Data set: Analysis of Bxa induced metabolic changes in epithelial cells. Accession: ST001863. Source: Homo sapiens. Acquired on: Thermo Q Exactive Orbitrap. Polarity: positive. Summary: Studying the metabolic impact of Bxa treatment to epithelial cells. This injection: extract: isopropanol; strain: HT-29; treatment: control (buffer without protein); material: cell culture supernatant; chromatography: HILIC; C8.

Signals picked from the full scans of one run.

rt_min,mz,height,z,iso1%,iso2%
10.97,797.498,4.7e4,2,82,-
10.99,246.181,9.7e4,1,13,-
10.99,128.071,4.6e4,-,-,-
11.00,203.081,1.1e5,-,-,-
11.02,203.081,1.1e5,-,-,-
11.04,158.027,1.4e5,-,-,-
11.08,144.982,5.9e4,-,-,-
11.08,203.081,1.2e5,-,-,-
11.14,163.133,1.6e5,-,-,-
11.15,170.081,1.3e5,-,-,-
11.16,163.133,1.5e5,-,-,-
11.16,552.687,1.4e5,1,7,-
11.16,74.096,8.7e4,-,-,-
11.16,553.021,6.4e4,3,52,-
11.18,552.352,1.5e5,1,22,-
11.19,163.133,1.6e5,-,-,-
11.20,158.027,1.4e5,-,-,-
11.20,129.102,3.0e4,-,-,-
11.20,170.081,1.2e5,-,-,-
11.20,226.952,2.2e4,-,-,-
11.21,203.081,1.1e5,-,-,-
11.23,296.046,5.2e4,-,-,-
11.24,170.081,1.3e5,-,-,-
11.24,162.076,5.9e4,-,-,-
11.25,163.133,1.6e5,-,-,-
11.30,199.189,5.4e4,-,-,-
11.30,143.997,5.6e4,-,-,-
11.32,158.027,1.5e5,-,-,-
11.33,203.081,1.2e5,-,-,-
11.33,74.096,9.0e4,1,6,-
11.37,189.160,7.2e4,-,-,-
11.37,482.405,2.5e4,-,-,-
11.39,567.028,1.3e5,3,75,-
11.39,132.102,1.4e5,-,-,-
11.42,568.031,2.4e4,-,-,-
11.42,158.027,1.5e5,-,-,-
11.43,74.096,9.2e4,-,-,-
11.45,203.081,1.2e5,-,-,-
11.55,203.081,1.2e5,-,-,-
11.55,184.073,1.9e4,-,-,-
11.59,582.372,4.2e4,-,-,-
11.61,582.038,8.1e4,1,8,-
11.61,179.128,3.9e4,2,22,-
11.61,582.706,1.9e4,-,-,-
11.62,203.081,1.2e5,-,-,-
11.62,357.250,3.2e4,-,-,-
11.63,581.703,9.4e4,-,-,-
11.63,162.076,6.1e4,-,-,-
11.66,74.096,9.5e4,-,-,-
11.70,158.027,1.5e5,-,-,-
11.71,203.081,1.2e5,-,-,-
11.74,132.102,1.5e5,-,-,-
11.75,146.081,6.0e4,1,9,-
11.76,203.081,1.3e5,-,-,-
11.76,144.982,7.3e4,-,-,-
11.76,163.133,1.8e5,-,-,-
11.78,158.027,1.5e5,-,-,-
11.80,84.960,6.3e4,-,-,-
11.81,74.096,9.5e4,-,-,-
11.81,197.173,4.4e4,-,-,-
11.82,163.133,1.7e5,-,-,-
11.84,597.047,3.5e4,-,-,-
11.86,596.379,6.5e4,1,29,-
11.87,158.027,1.5e5,-,-,-
11.88,163.133,1.6e5,-,-,-
11.88,596.713,5.6e4,-,-,-
11.89,203.081,1.3e5,-,-,-
11.89,74.096,9.4e4,-,-,-
11.91,163.133,1.7e5,-,-,-
11.94,74.096,1.0e5,-,-,-
11.97,203.081,1.2e5,-,-,-
11.98,170.081,1.1e5,-,-,-
12.02,132.102,1.3e5,-,-,-
12.03,84.960,6.3e4,-,-,-
12.05,128.071,5.3e4,-,-,-
12.08,163.133,1.7e5,-,-,-
12.08,203.081,1.2e5,-,-,-
12.09,152.118,2.1e4,-,-,-
12.10,141.000,5.7e4,-,-,-
12.14,203.081,1.3e5,-,-,-
12.14,74.096,9.3e4,-,-,-
12.14,144.982,7.4e4,-,-,-
12.14,162.076,6.4e4,-,-,-
12.14,611.054,5.6e4,3,74,-
12.16,611.723,2.4e4,-,-,-
12.17,84.960,5.9e4,-,-,-
12.21,203.081,1.2e5,-,-,-
12.25,141.959,1.7e5,-,-,-
12.25,158.027,1.7e5,-,-,-
12.25,203.081,1.3e5,-,-,-
12.29,125.986,1.9e5,-,-,-
12.30,182.985,6.4e4,-,-,-
12.32,128.071,5.3e4,-,-,-
12.34,203.081,1.3e5,-,-,-
12.35,132.102,1.3e5,-,-,-
12.37,203.081,1.2e5,-,-,-
12.37,74.096,1.0e5,-,-,-
12.39,626.064,3.5e4,-,-,-
12.39,158.027,1.8e5,-,-,-
12.41,203.081,1.2e5,-,-,-
12.41,86.096,5.6e4,-,-,-
12.43,163.133,1.8e5,-,-,-
12.43,625.729,2.7e4,-,-,-
12.45,158.027,1.6e5,-,-,-
12.46,163.133,1.8e5,-,-,-
12.46,203.081,1.3e5,-,-,-
12.47,125.986,1.9e5,-,-,-
12.48,170.081,9.4e4,-,-,-
12.49,163.133,1.7e5,-,-,-
12.49,132.102,1.2e5,-,-,-
12.50,74.096,9.5e4,-,-,-
12.52,141.959,1.9e5,-,-,-
12.52,182.985,6.9e4,-,-,-
12.53,203.081,1.3e5,-,-,-
12.54,163.133,1.7e5,-,-,-
12.54,74.096,9.8e4,-,-,-
12.55,204.134,5.7e4,-,-,-
12.58,125.986,2.0e5,-,-,-
12.58,84.044,2.2e4,-,-,-
12.58,130.159,2.1e4,-,-,-
12.59,163.133,1.8e5,-,-,-
12.60,158.027,1.7e5,-,-,-
12.64,158.027,1.7e5,-,-,-
12.64,203.081,1.3e5,-,-,-
12.67,132.102,1.2e5,-,-,-
12.68,141.000,6.0e4,-,-,-
12.69,158.027,1.7e5,-,-,-
12.69,100.112,2.3e4,-,-,-
12.72,158.027,1.7e5,-,-,-
12.74,163.133,1.9e5,-,-,-
12.74,640.405,2.5e4,-,-,-
12.74,214.096,1.9e4,-,-,-
12.75,162.076,6.7e4,-,-,-
12.76,132.102,1.2e5,-,-,-
12.76,74.096,9.6e4,-,-,-
12.76,182.985,6.7e4,-,-,-
12.76,144.982,6.5e4,-,-,-
12.78,125.986,1.9e5,-,-,-
12.79,74.096,8.6e4,-,-,-
12.79,144.982,7.1e4,-,-,-
12.80,203.081,1.2e5,-,-,-
12.81,158.027,1.7e5,-,-,-
12.82,182.985,6.8e4,-,-,-
12.83,158.027,1.8e5,-,-,-
12.84,162.076,6.6e4,-,-,-
12.86,203.081,1.3e5,-,-,-
12.86,84.960,5.8e4,-,-,-
12.86,132.102,1.2e5,-,-,-
12.88,74.096,8.9e4,-,-,-
12.89,162.076,6.3e4,-,-,-
12.90,125.986,1.8e5,-,-,-
12.90,163.133,1.8e5,-,-,-
12.92,113.964,5.2e4,-,-,-
12.94,141.959,1.9e5,-,-,-
12.96,158.027,1.8e5,-,-,-
12.96,74.096,8.9e4,1,6,-
12.98,141.959,2.0e5,-,-,-
12.98,203.081,1.3e5,-,-,-
13.00,158.027,1.8e5,-,-,-
13.01,163.133,1.8e5,-,-,-
13.01,203.081,1.3e5,-,-,-
13.01,74.096,8.4e4,-,-,-
13.02,125.986,1.8e5,-,-,-
13.03,74.096,8.3e4,-,-,-
13.03,158.027,1.8e5,-,-,-
13.04,163.133,2.0e5,-,-,-
13.04,123.055,2.8e4,-,-,-
13.06,125.986,1.8e5,-,-,-
13.06,203.081,1.3e5,-,-,-
13.07,162.076,7.0e4,-,-,-
13.08,132.102,1.3e5,-,-,-
13.08,74.096,8.9e4,-,-,-
13.09,203.081,1.2e5,-,-,-
13.09,182.985,7.1e4,-,-,-
13.11,125.986,1.8e5,-,-,-
13.14,163.133,1.8e5,-,-,-
13.14,84.960,5.4e4,-,-,-
13.15,158.027,1.8e5,-,-,-
13.15,74.096,8.7e4,-,-,-
13.15,132.102,1.1e5,-,-,-
13.17,128.071,5.3e4,-,-,-
13.18,158.027,1.7e5,-,-,-
13.18,203.081,1.3e5,-,-,-
13.22,158.027,1.8e5,-,-,-
13.22,114.091,2.5e4,-,-,-
13.25,125.986,1.8e5,-,-,-
13.25,159.969,4.8e4,-,-,-
13.26,162.076,6.3e4,-,-,-
13.29,132.102,1.2e5,-,-,-
13.30,203.081,1.3e5,-,-,-
13.31,182.985,7.2e4,-,-,-
13.31,388.254,2.1e4,-,-,-
13.31,132.102,1.1e5,-,-,-
13.33,74.096,8.5e4,-,-,-
13.34,125.986,1.8e5,-,-,-
13.34,158.027,1.8e5,-,-,-
13.39,203.081,1.3e5,-,-,-
13.39,146.081,6.3e4,-,-,-
13.41,162.076,6.8e4,-,-,-
13.43,132.102,1.2e5,-,-,-
